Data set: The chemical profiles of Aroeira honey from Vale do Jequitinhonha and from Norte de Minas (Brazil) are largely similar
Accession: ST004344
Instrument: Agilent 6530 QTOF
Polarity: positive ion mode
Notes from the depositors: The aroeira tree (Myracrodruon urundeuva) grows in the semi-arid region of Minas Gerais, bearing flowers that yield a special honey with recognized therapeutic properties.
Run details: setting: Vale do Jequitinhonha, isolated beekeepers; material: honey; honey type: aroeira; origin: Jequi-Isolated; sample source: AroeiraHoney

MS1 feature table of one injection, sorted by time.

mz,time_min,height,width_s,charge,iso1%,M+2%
399.153,10.02,1.3e3,3,-,-,-
384.158,10.03,9.7e2,5,-,-,-
473.827,10.03,8.6e2,6,-,-,-
146.061,10.04,1.8e3,8,-,-,-
393.105,10.04,1.3e3,4,-,-,-
265.024,10.04,1.1e3,13,-,-,-
289.090,10.04,9.9e2,5,-,-,-
308.141,10.05,1.3e3,5,-,-,-
289.160,10.05,1.2e3,7,-,-,-
234.148,10.05,1.1e3,7,-,-,-
363.111,10.05,1.1e3,9,-,-,-
111.080,10.05,9.2e2,12,-,-,-
233.138,10.05,9.1e2,15,-,-,-
377.179,10.06,1.7e3,9,-,-,-
373.038,10.06,1.5e3,5,-,-,-
367.067,10.06,1.4e3,10,-,-,-
273.098,10.06,1.0e3,8,-,-,-
184.112,10.06,9.9e2,17,-,-,-
477.827,10.06,9.2e2,5,-,-,-
499.141,10.06,8.6e2,5,-,-,-
393.298,10.07,1.5e3,22,-,-,-
335.099,10.07,1.5e3,6,-,-,-
943.993,10.07,1.0e3,28,-,-,-
127.039,10.07,1.4e3,11,-,-,-
150.112,10.07,1.1e3,4,-,-,-
311.126,10.07,1.0e3,3,-,-,-
388.134,10.07,9.4e2,8,-,-,-
179.070,10.08,2.4e3,4,-,-,-
363.199,10.08,2.4e3,4,-,-,-
123.118,10.08,1.4e3,6,-,-,-
109.073,10.08,1.2e3,12,-,-,-
155.033,10.08,1.1e3,4,-,-,-
261.047,10.08,9.6e2,8,-,-,-
367.130,10.09,1.9e3,3,-,-,-
217.104,10.09,1.4e3,19,-,-,-
351.164,10.09,1.3e3,4,-,-,-
245.079,10.09,1.2e3,7,-,-,-
162.112,10.09,1.2e3,10,-,-,-
211.096,10.09,9.6e2,4,-,-,-
112.006,10.09,9.4e2,17,-,-,-
122.068,10.09,8.7e2,4,-,-,-
130.065,10.10,3.4e3,21,-,-,-
149.062,10.10,2.0e3,6,-,-,-
255.112,10.10,1.5e3,5,-,-,-
109.065,10.10,1.2e3,5,-,-,-
111.010,10.10,9.7e2,22,-,-,-
151.113,10.10,9.3e2,8,-,-,-
350.106,10.10,9.1e2,12,-,-,-
209.115,10.11,2.3e3,5,-,-,-
347.118,10.11,1.8e3,11,-,-,-
231.079,10.11,1.6e3,5,-,-,-
216.979,10.11,1.0e3,31,-,-,-
207.031,10.11,9.2e2,5,-,-,-
341.214,10.11,8.7e2,4,-,-,-
206.081,10.12,2.9e3,3,-,-,-
423.087,10.12,2.4e3,5,-,-,-
136.075,10.12,2.3e3,4,-,-,-
132.045,10.12,2.3e3,4,-,-,-
150.091,10.12,2.3e3,4,-,-,-
158.060,10.12,2.1e3,5,-,-,-
160.077,10.12,1.2e3,5,-,-,-
254.119,10.12,1.2e3,3,-,-,-
413.063,10.12,1.1e3,3,-,-,-
105.035,10.12,1.1e3,5,-,-,-
429.032,10.12,9.5e2,3,-,-,-
133.064,10.12,1.9e3,5,-,-,-
348.106,10.12,1.7e3,22,-,-,-
162.091,10.12,1.7e3,3,-,-,-
189.044,10.12,1.4e3,4,-,-,-
377.088,10.12,9.8e2,4,-,-,-
362.195,10.12,9.8e2,3,-,-,-
300.124,10.13,2.2e3,4,-,-,-
367.073,10.13,2.1e3,10,1,29,-
311.113,10.13,1.9e3,6,-,-,-
459.280,10.13,1.7e3,5,-,-,-
318.128,10.13,8.7e2,5,-,-,-
476.307,10.14,2.0e3,5,1,32,-
335.102,10.14,1.8e3,10,-,-,-
367.080,10.14,1.8e3,4,-,-,-
303.144,10.14,1.2e3,16,-,-,-
104.107,10.14,9.0e2,6,-,-,-
333.187,10.15,2.4e3,15,-,-,-
148.076,10.15,2.2e3,4,-,-,-
314.129,10.15,1.5e3,4,-,-,-
232.028,10.15,1.2e3,4,-,-,-
127.074,10.15,1.1e3,20,-,-,-
188.037,10.15,9.5e2,4,-,-,-
103.054,10.16,1.6e3,7,-,-,-
311.141,10.16,1.1e3,9,-,-,-
111.089,10.16,9.7e2,10,-,-,-
122.128,10.16,9.7e2,5,-,-,-
438.239,10.17,1.2e3,8,-,-,-
265.022,10.17,1.1e3,7,-,-,-
441.298,10.17,1.0e3,9,-,-,-
126.949,10.17,8.9e2,14,-,-,-
333.150,10.18,2.0e3,8,-,-,-
167.062,10.18,1.1e3,6,-,-,-
146.058,10.18,1.1e3,3,-,-,-
455.182,10.18,3.0e3,4,1,35,-
227.110,10.18,2.5e3,10,-,-,-
329.172,10.18,1.9e3,59,-,-,-
134.061,10.18,1.5e3,6,-,-,-
211.029,10.18,1.3e3,4,-,-,-
308.113,10.18,1.2e3,12,-,-,-
363.112,10.18,1.1e3,22,-,-,-
161.058,10.18,1.0e3,5,-,-,-
200.106,10.19,1.0e3,4,-,-,-
261.129,10.20,1.3e3,7,-,-,-
349.184,10.20,1.1e3,3,-,-,-
150.120,10.20,1.0e3,6,-,-,-
159.010,10.20,9.1e2,5,-,-,-
137.060,10.21,1.0e3,11,-,-,-
495.241,10.22,1.7e3,4,1,31,-
355.170,10.22,1.6e3,4,-,-,-
209.153,10.22,1.2e3,4,-,-,-
262.108,10.22,1.1e3,3,-,-,-
245.076,10.22,1.1e3,5,-,-,-
122.132,10.22,9.6e2,3,-,-,-
310.164,10.22,8.7e2,4,-,-,-
109.076,10.23,1.6e3,10,-,-,-
259.152,10.23,1.3e3,10,-,-,-
162.113,10.23,1.1e3,16,-,-,-
125.096,10.23,9.4e2,15,-,-,-
317.120,10.24,2.1e3,25,-,-,-
273.097,10.25,1.2e3,10,-,-,-
421.158,10.25,1.1e3,3,-,-,-
341.135,10.25,1.1e3,7,-,-,-
241.102,10.25,9.2e2,5,-,-,-
313.178,10.25,8.9e2,7,-,-,-
420.156,10.26,2.4e3,4,-,-,-
315.158,10.26,1.8e3,15,-,-,-
353.155,10.26,1.4e3,3,-,-,-
181.086,10.26,8.9e2,4,-,-,-
128.952,10.27,2.0e3,15,-,-,-
391.285,10.27,1.3e3,17,-,-,-
308.108,10.27,1.2e3,5,-,-,-
153.056,10.27,1.0e3,4,-,-,-
243.941,10.27,9.4e2,17,-,-,-
127.038,10.27,9.0e2,9,-,-,-
324.123,10.28,1.8e3,4,1,36,-
335.105,10.28,1.8e3,5,-,-,-
158.061,10.28,1.5e3,5,-,-,-
207.031,10.28,1.2e3,9,-,-,-
365.111,10.28,1.1e3,11,-,-,-
146.061,10.29,1.6e3,4,-,-,-
305.156,10.29,1.1e3,15,-,-,-
161.133,10.29,1.1e3,5,-,-,-
144.045,10.29,1.0e3,5,-,-,-
179.068,10.29,9.6e2,5,-,-,-
347.166,10.29,9.5e2,18,-,-,-
166.958,10.29,8.8e2,6,-,-,-
135.044,10.29,3.2e3,8,-,-,-
348.102,10.29,2.0e3,6,-,-,-
165.127,10.29,1.5e3,5,-,-,-
416.253,10.29,1.2e3,5,-,-,-
234.149,10.29,9.6e2,23,-,-,-
189.127,10.30,1.7e3,5,-,-,-
297.096,10.30,1.4e3,7,-,-,-
248.133,10.30,1.4e3,3,-,-,-
147.116,10.30,1.3e3,4,-,-,-
109.102,10.30,1.2e3,15,-,-,-
371.230,10.30,9.8e2,13,-,-,-
111.046,10.30,9.4e2,16,-,-,-
382.148,10.31,1.2e3,24,-,-,-
119.086,10.32,1.8e3,7,-,-,-
399.221,10.32,1.3e3,4,-,-,-
303.147,10.32,1.2e3,15,-,-,-
356.111,10.33,3.1e3,4,1,30,-
355.171,10.33,3.0e3,7,1,33,-
393.295,10.33,1.3e3,5,-,-,-
152.903,10.33,1.2e3,13,-,-,-
132.102,10.33,1.1e3,16,-,-,-
167.109,10.33,1.0e3,8,-,-,-
122.130,10.33,1.0e3,7,-,-,-
288.124,10.34,1.9e3,6,-,-,-
289.124,10.34,1.1e3,11,-,-,-
377.177,10.34,8.9e2,7,-,-,-
333.181,10.34,1.1e3,4,-,-,-
367.132,10.35,1.8e3,5,-,-,-
122.067,10.35,1.3e3,3,-,-,-
201.124,10.36,1.5e3,25,-,-,-
179.070,10.36,1.3e3,7,-,-,-
144.080,10.36,1.0e3,8,-,-,-
307.105,10.36,8.7e2,6,-,-,-
393.298,10.37,1.4e3,17,-,-,-
361.142,10.37,1.3e3,6,-,-,-
140.954,10.37,9.5e2,22,-,-,-
350.105,10.37,8.7e2,6,-,-,-
126.968,10.38,1.8e3,15,-,-,-
435.185,10.38,1.2e3,4,-,-,-
215.131,10.38,9.2e2,3,-,-,-
150.126,10.39,1.6e3,11,-,-,-
283.111,10.39,1.6e3,5,-,-,-
391.289,10.39,1.4e3,6,-,-,-
223.066,10.39,1.2e3,9,-,-,-
395.161,10.39,9.6e2,7,-,-,-
137.095,10.39,8.8e2,7,-,-,-
126.950,10.39,9.2e2,8,-,-,-
249.112,10.39,8.9e2,10,-,-,-
333.153,10.40,2.0e3,3,-,-,-
